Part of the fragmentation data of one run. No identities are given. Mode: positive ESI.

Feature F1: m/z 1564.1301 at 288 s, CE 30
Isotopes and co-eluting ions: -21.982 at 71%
- ABUNDANT (over 40%): 184.073
- LESS ABUNDANT (10 to 40%): 86.096 782.569
- LOW ABUNDANCE (up to 10%): 125.000 190.411 304.209 732.541 1564.117

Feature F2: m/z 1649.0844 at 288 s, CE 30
- ABUNDANT (over 40%): 577.519
- LESS ABUNDANT (10 to 40%): 304.213
- LOW ABUNDANCE (up to 10%): 81.070 83.085 85.101 95.085 100.973 109.101 121.101 239.239 268.095

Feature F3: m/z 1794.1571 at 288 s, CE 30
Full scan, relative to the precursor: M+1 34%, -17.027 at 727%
- ABUNDANT (over 40%): 341.304 627.536 628.537 629.541
- LESS ABUNDANT (10 to 40%): 81.070 91.054 95.085 119.086 304.209 342.308 630.544
- LOW ABUNDANCE (up to 10%): 109.102 203.181 901.207

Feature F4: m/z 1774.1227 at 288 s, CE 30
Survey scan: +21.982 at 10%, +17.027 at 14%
- ABUNDANT (over 40%): 341.305 627.535 628.538
- LESS ABUNDANT (10 to 40%): 71.086 81.070 91.054 95.086 119.086 342.309
- LOW ABUNDANCE (up to 10%): 79.054 85.101 105.070 109.101 203.179

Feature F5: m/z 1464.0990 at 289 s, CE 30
- ABUNDANT (over 40%): 184.073
- LESS ABUNDANT (10 to 40%): 86.096 732.554
- LOW ABUNDANCE (up to 10%): 125.000 1464.100

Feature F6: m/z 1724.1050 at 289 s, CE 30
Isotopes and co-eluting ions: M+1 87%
- ABUNDANT (over 40%): 577.520 627.533 651.535 652.539
- LESS ABUNDANT (10 to 40%): 81.070 95.086 304.205 341.307
- LOW ABUNDANCE (up to 10%): 79.054 85.101 91.055 109.101 131.086 713.542

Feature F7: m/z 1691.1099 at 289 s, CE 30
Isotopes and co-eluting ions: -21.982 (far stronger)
- ABUNDANT (over 40%): 146.982 621.486 622.488 804.550 805.555
- LESS ABUNDANT (10 to 40%): 86.097 304.222 745.476 746.474
- LOW ABUNDANCE (up to 10%): 190.040 304.185 452.705 465.787 710.467

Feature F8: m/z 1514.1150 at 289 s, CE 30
- ABUNDANT (over 40%): 184.073
- LOW ABUNDANCE (up to 10%): 86.096 125.000 732.554 782.569 1514.116

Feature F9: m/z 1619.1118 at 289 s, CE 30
- ABUNDANT (over 40%): 184.073
- LESS ABUNDANT (10 to 40%): 732.556 733.558
- LOW ABUNDANCE (up to 10%): 86.097 125.000 185.077 304.197

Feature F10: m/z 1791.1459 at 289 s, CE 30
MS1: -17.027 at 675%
- ABUNDANT (over 40%): 627.535
- LESS ABUNDANT (10 to 40%): 341.305
- LOW ABUNDANCE (up to 10%): 71.086 81.070 85.101 91.054 93.070 95.086 105.070 109.101 119.086 133.101 203.179 304.201

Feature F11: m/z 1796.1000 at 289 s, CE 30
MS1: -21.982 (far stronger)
- ABUNDANT (over 40%): 283.019 909.546
- LESS ABUNDANT (10 to 40%): 649.519
- LOW ABUNDANCE (up to 10%): 81.070 101.057 265.010 304.206 341.307 433.487 627.533 712.857

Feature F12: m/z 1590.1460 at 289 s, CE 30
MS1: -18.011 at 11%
- ABUNDANT (over 40%): 184.073
- LESS ABUNDANT (10 to 40%): 86.096
- LOW ABUNDANCE (up to 10%): 125.000 185.077 304.194 782.576 783.576 808.584 809.593

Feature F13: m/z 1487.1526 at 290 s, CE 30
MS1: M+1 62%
- ABUNDANT (over 40%): 184.073
- LOW ABUNDANCE (up to 10%): 86.096 125.000 705.592 782.566 1487.132

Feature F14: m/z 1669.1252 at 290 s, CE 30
- ABUNDANT (over 40%): 184.073
- LESS ABUNDANT (10 to 40%): 782.570
- LOW ABUNDANCE (up to 10%): 86.096 125.000

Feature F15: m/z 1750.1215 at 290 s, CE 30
- ABUNDANT (over 40%): 603.535 604.541 627.536 628.537
- LESS ABUNDANT (10 to 40%): 81.070 95.085 304.211 341.304
- LOW ABUNDANCE (up to 10%): 91.054 93.070 97.101 105.070 107.086 135.117

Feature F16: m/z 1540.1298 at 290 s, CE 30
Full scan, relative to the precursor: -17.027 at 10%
- ABUNDANT (over 40%): 184.073
- LESS ABUNDANT (10 to 40%): 86.096
- LOW ABUNDANCE (up to 10%): 125.000 732.555 758.569 782.569 1540.127

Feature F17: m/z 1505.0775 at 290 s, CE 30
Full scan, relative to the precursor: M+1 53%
- ABUNDANT (over 40%): 184.073
- LESS ABUNDANT (10 to 40%): 782.569
- LOW ABUNDANCE (up to 10%): 86.096 125.000 185.076 304.221 783.572

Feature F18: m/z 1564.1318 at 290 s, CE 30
- ABUNDANT (over 40%): 184.073
- LESS ABUNDANT (10 to 40%): 86.096 782.569
- LOW ABUNDANCE (up to 10%): 125.000 1564.129

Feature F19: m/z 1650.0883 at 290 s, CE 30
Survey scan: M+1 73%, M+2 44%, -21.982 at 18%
- ABUNDANT (over 40%): 577.518 578.522
- LESS ABUNDANT (10 to 40%): 304.205
- LOW ABUNDANCE (up to 10%): 71.085 81.387 83.085 95.086 129.072 134.749 171.431 216.312 626.122 713.373 1343.931

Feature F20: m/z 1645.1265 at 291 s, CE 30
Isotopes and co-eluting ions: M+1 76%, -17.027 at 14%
- ABUNDANT (over 40%): 184.073
- LESS ABUNDANT (10 to 40%): 86.096 304.220
- LOW ABUNDANCE (up to 10%): 74.085 87.594 125.000 412.413 566.289 616.496 712.450 758.569 782.564

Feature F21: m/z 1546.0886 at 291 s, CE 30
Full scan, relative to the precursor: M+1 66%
- ABUNDANT (over 40%): 184.073
- LESS ABUNDANT (10 to 40%): 782.572
- LOW ABUNDANCE (up to 10%): 86.096 125.000 185.076 304.211 784.575

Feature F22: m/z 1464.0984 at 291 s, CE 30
- ABUNDANT (over 40%): 184.073
- LESS ABUNDANT (10 to 40%): 732.554
- LOW ABUNDANCE (up to 10%): 86.096 125.000 1464.100

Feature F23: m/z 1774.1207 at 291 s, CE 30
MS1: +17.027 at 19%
- ABUNDANT (over 40%): 341.305 627.535 628.538
- LESS ABUNDANT (10 to 40%): 81.070 91.054 95.086 342.308
- LOW ABUNDANCE (up to 10%): 71.086 93.070 105.070 119.085 133.101 203.179 304.215

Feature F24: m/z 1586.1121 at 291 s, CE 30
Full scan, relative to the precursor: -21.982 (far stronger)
- ABUNDANT (over 40%): 86.096 146.982 621.484 622.488 804.551 805.555
- LESS ABUNDANT (10 to 40%): 304.213 745.477 746.482
- LOW ABUNDANCE (up to 10%): 184.073 198.090 313.274 599.500 600.509

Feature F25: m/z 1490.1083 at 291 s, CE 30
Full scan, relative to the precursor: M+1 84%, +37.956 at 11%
- ABUNDANT (over 40%): 184.073
- LOW ABUNDANCE (up to 10%): 86.097 125.000 185.076 732.554 758.571 1490.121

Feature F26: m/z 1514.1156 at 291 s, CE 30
- ABUNDANT (over 40%): 184.073
- LOW ABUNDANCE (up to 10%): 86.096 125.000 732.553 782.569 1514.114

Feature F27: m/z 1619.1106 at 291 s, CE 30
- ABUNDANT (over 40%): 184.073
- LESS ABUNDANT (10 to 40%): 86.096 304.208
- LOW ABUNDANCE (up to 10%): 125.000 185.076 712.275 732.552 733.556

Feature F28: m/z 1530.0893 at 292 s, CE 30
- ABUNDANT (over 40%): 184.073
- LESS ABUNDANT (10 to 40%): 782.569
- LOW ABUNDANCE (up to 10%): 86.097 125.000 304.216 808.579

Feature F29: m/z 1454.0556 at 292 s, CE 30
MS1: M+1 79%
- ABUNDANT (over 40%): 184.073
- LESS ABUNDANT (10 to 40%): 732.552
- LOW ABUNDANCE (up to 10%): 86.097 125.000 304.219

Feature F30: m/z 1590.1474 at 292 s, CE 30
- ABUNDANT (over 40%): 184.073
- LESS ABUNDANT (10 to 40%): 86.096
- LOW ABUNDANCE (up to 10%): 125.000 185.077 782.569 783.572 808.585 809.588

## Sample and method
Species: Homo sapiens
Acquired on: Thermo Q Exactive HF hybrid Orbitrap
Study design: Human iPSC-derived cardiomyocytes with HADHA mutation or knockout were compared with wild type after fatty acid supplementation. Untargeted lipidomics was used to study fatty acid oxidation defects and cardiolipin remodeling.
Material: iPSC-derived cardiomyocytes
Mass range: highmz
Treatment: fatty acid supplementation
Time: 6 days
Genotype: HADHA knockout
Method: reversed phase C18, positive mode
Dataset: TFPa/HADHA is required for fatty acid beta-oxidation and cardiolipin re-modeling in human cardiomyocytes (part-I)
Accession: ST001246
